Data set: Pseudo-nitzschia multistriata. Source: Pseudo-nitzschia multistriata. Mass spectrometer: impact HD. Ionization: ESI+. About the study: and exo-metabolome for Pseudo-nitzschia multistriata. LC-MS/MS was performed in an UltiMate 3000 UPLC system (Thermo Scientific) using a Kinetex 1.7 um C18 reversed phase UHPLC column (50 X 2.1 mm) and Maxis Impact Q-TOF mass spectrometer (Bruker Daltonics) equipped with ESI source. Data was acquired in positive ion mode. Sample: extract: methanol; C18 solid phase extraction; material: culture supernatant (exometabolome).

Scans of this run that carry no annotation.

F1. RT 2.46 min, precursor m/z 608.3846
strong (>30%): 89.0158 133.0503 177.0837
medium (5-30%): 87.0001 134.0544 221.1157 591.3575
weak (<5%): 131.0341 157.0548 175.0676 178.0871 265.1459 309.1757 592.3611 608.3806

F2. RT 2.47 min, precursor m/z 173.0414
strong (>30%): 104.0085 128.0130 155.0283
medium (5-30%): 145.0421 156.0316 173.0415
weak (<5%): 95.0064 105.0084 129.0156

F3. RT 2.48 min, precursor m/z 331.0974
strong (>30%): 316.0730 331.0976
medium (5-30%): 211.0622 244.0451 317.0757
weak (<5%): 210.0572 212.0671 229.0204 243.0376 245.0482 246.0439 270.0653 271.0714 272.0790 285.0884 286.0923 287.1038 298.0606 303.1015 313.0833 315.0652 318.0695

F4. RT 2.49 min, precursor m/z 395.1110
strong (>30%): 110.0313 123.0418 124.0494
medium (5-30%): 125.0528 137.0470 221.1165 253.0917 281.0895
weak (<5%): 89.0153 111.0359 122.0336 133.0512 139.0632 144.0139 177.0834 204.0873 223.0787 233.0623 249.1143 254.0951 282.0957

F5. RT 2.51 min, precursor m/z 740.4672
strong (>30%): 89.0157 133.0505 177.0834
medium (5-30%): 86.9995 131.0335 134.0542 175.0672 221.1143 723.4417 724.4453 740.4675
weak (<5%): 90.0187 107.0310 117.0526 178.0863 219.0989 265.1448 283.1581 309.1752 397.2361 441.2658

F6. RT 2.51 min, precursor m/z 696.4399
strong (>30%): 89.0160 133.0502 177.0834
medium (5-30%): 86.9998 102.9982 131.0362 134.0532 175.0677 221.1154 679.4127 696.4382
weak (<5%): 107.0300 117.0153 122.0346 155.0429 178.0883 219.0974 265.1451 281.0865 680.4194 694.3313 694.3722

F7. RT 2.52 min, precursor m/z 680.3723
strong (>30%): 102.9976 133.0501
medium (5-30%): 86.9992 89.0154 103.0339 104.0005 117.0161 122.0359 123.0409 124.0503 131.0352 147.0309 163.0693 175.0664 177.0838 191.0630 207.0962 235.0940 243.0701 281.0899 678.3662 680.3719

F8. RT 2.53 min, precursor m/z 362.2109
strong (>30%): 89.0166 119.0488 123.0431 133.0521 145.0667 159.0841 163.0816 171.0859 217.1370 229.1083 241.1035 255.1187 273.1165 299.1484 345.1654 360.2054 360.2409
medium (5-30%): 122.0357 177.0898 329.1614 344.1439 346.1900

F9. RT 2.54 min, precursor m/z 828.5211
strong (>30%): 89.0158 133.0503 177.0836
medium (5-30%): 86.9999 131.0349 134.0542 175.0673 221.1150 265.1441 811.4942 812.4976 828.5208
weak (<5%): 90.0192 107.0289 117.0530 159.0695 178.0875 219.0998 309.1751 353.2039 397.2347

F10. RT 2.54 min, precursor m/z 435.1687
strong (>30%): 132.0085
medium (5-30%): 89.0155 93.0119 106.0245 133.0124 133.0508 150.0217 177.0833 225.0794 269.0739 325.1044 417.1585
weak (<5%): 72.9806 74.9973 86.9997 102.0265 102.9983 123.0425 137.0250 206.0544 343.1163 418.1591

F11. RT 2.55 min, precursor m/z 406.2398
strong (>30%): 89.0165 102.9975 133.0503 177.0834 404.1909 404.2325 406.2409
medium (5-30%): 72.9808 86.9995 102.0259 113.0204 123.0418 124.0454 126.0007 135.0462 159.0485 221.1143 269.1019 275.1172 297.1358 345.1559 388.1672

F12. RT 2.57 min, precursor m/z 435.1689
strong (>30%): 132.0087
medium (5-30%): 89.0156 93.0112 102.9979 106.0250 133.0122 133.0506 150.0217 225.0793 269.0736 325.1049
weak (<5%): 74.9974 86.9997 122.0337 123.0412 177.0819 343.1187 417.1552 418.1620 432.2065 433.1977 433.2286

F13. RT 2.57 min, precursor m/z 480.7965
strong (>30%): 89.0158 102.9981 123.0416 124.0490 133.0505 177.0833 479.1736
medium (5-30%): 72.9807 80.0080 87.0002 102.0269 110.0312 131.0331 134.0540 137.0249 146.0601 147.0314 221.1157 253.0900 281.0882 479.2407 479.2768

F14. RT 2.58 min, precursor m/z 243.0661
strong (>30%): 172.0574 198.0401 216.0536 243.0672
medium (5-30%): 123.0415 130.0284 145.0436 170.0417 173.0627 199.0405 200.0545 217.0585 230.0579 231.0651
weak (<5%): 91.0115 105.0284 118.0275 149.0630 157.0336 182.0446 185.0596 190.0702

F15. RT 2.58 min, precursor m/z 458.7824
strong (>30%): 89.0160 102.9982 133.0504 177.0819 456.2574 457.1531 457.1823
medium (5-30%): 86.9998 117.0145 117.0517 122.0337 123.0452 124.0461 131.0349 134.0517 147.0299 163.0434 221.1149 253.0893 281.0916 440.2018 457.2749

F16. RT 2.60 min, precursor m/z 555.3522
strong (>30%): 89.0155 133.0502 177.0834
medium (5-30%): 80.0092 86.9992 90.0201 102.0261 102.9975 122.0337 123.0404 124.0478 131.0348 134.0537 175.0670 221.1155 239.1253 281.0902 283.1575 325.1094 553.2131 553.2598
weak (<5%): 110.0302

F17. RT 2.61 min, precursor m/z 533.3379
strong (>30%): 89.0160 102.9976 122.0337 123.0416 133.0502 177.0830
medium (5-30%): 86.9992 102.0244 103.0353 117.0169 124.0474 131.0342 135.0456 175.0687 221.1149 239.1272 281.0883 305.1583 325.1077 530.2648 531.2253 531.2725

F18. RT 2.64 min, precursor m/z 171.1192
strong (>30%): 71.9963
medium (5-30%): 83.0403 89.0264 104.0086 105.0054 111.0037 115.0150 119.9837 120.9701 123.0423 124.0386 128.0168 138.9798 141.0353 142.0433 155.0301 166.9785 171.1200
weak (<5%): 91.0121 95.0073 158.0408

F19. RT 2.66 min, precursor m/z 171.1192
strong (>30%): 71.9965
medium (5-30%): 83.0399 89.0278 111.0058 171.1196
weak (<5%): 72.9987 79.0084 84.0425 104.0099 105.0301 107.0441 115.0154 124.0382 125.0605 125.9989 128.0141 138.9818 141.0350 145.0345 155.0265

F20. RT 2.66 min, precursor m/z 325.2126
strong (>30%): 86.0517 91.0107 233.1434
medium (5-30%): 84.0357 92.0149 107.0089 128.0161 148.0791 161.0642 175.0834 193.0705 234.1447 325.2150
weak (<5%): 105.0279 119.0478 131.0499 133.0291 133.0653 135.0459 157.0660 187.0866 205.1044

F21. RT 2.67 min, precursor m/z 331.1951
strong (>30%): 331.1960
medium (5-30%): 105.0293 119.0466 125.0213 131.0495 133.0661 135.0458 137.0611 139.0403 143.0511 147.0832 149.0271 149.0641 149.1000 153.0568 157.0692 159.0839 183.0929 203.0840 232.0915 314.2558 329.1808

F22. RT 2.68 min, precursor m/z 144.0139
strong (>30%): 111.9821 112.9900 144.0143
medium (5-30%): 113.9933 126.0004
weak (<5%): 80.0042 84.9654 85.9720 98.9842 114.9865 115.0153

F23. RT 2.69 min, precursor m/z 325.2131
strong (>30%): 86.0517 91.0108 233.1429
medium (5-30%): 84.0359 92.0143 234.1461 325.2133
weak (<5%): 112.0363 123.0787 148.0786

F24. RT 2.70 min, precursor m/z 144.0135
strong (>30%): 111.9827 112.9896 144.0143
medium (5-30%): 126.0009
weak (<5%): 71.9533 80.0034 84.9646 91.0118 98.9835 113.9936 127.0046

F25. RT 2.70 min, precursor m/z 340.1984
strong (>30%): 197.0453 236.1047 243.0553 340.2008
medium (5-30%): 105.0291 109.0258 111.0411 123.0422 126.0019 135.0442 147.0838 159.0865 160.0301 161.0648 171.0869 225.0432 227.0592 228.0620 238.1224 266.1202 271.0541 284.1308

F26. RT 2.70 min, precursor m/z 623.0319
strong (>30%): 477.9833 540.0031 558.0149 623.0322
medium (5-30%): 117.0166 331.9393 351.9476 393.9612 413.9657 415.9634 455.9803 475.9869 541.0080
weak (<5%): 123.0404 133.0518 245.9166 269.9187 287.9308 289.9257 457.9776 478.9773

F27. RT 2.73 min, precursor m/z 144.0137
strong (>30%): 112.9901
medium (5-30%): 111.9822 113.9940 126.0003 144.0134
weak (<5%): 96.9671 97.9647 98.9849 114.9875

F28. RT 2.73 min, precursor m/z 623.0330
strong (>30%): 477.9835 540.0021 623.0319
medium (5-30%): 331.9411 351.9472 393.9597 413.9682 415.9640 455.9810 475.9870 541.0062 558.0130
weak (<5%): 133.0506 287.9314 289.9255 329.9424 353.9434 457.9735

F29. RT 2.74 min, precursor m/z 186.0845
strong (>30%): 186.0854
medium (5-30%): 82.0199 100.0354 105.0293 120.9692 128.0251 156.0493
weak (<5%): 86.0150 91.0082 105.0045 115.0154 137.0978 138.9824 143.0146 143.0467 144.0472 152.0501 157.0531 170.0056 170.0563 171.0148 172.0031

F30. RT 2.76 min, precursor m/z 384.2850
strong (>30%): 117.0526 175.1051
medium (5-30%): 58.9987 81.0236 97.0218 109.0620 119.0477 123.0430 133.0663 137.0243 147.0461 151.0427 153.0572 157.0683 159.0863 171.0857 173.0673 175.0836 195.0907 209.0951 229.1000 382.2253
